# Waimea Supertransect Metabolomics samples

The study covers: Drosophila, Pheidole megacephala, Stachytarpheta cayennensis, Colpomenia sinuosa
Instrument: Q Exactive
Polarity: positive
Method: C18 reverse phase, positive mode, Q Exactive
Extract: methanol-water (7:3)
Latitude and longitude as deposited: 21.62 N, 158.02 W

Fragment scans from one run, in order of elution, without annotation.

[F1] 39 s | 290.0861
strong (>30%): 290.0853 174.0390
medium (5-30%): 208.8838 236.8787 254.8882 226.8943
weak (<5%): 86.0971 248.8988 173.1296 190.8725 272.0301 82.0142 106.1054 197.8317 131.9530
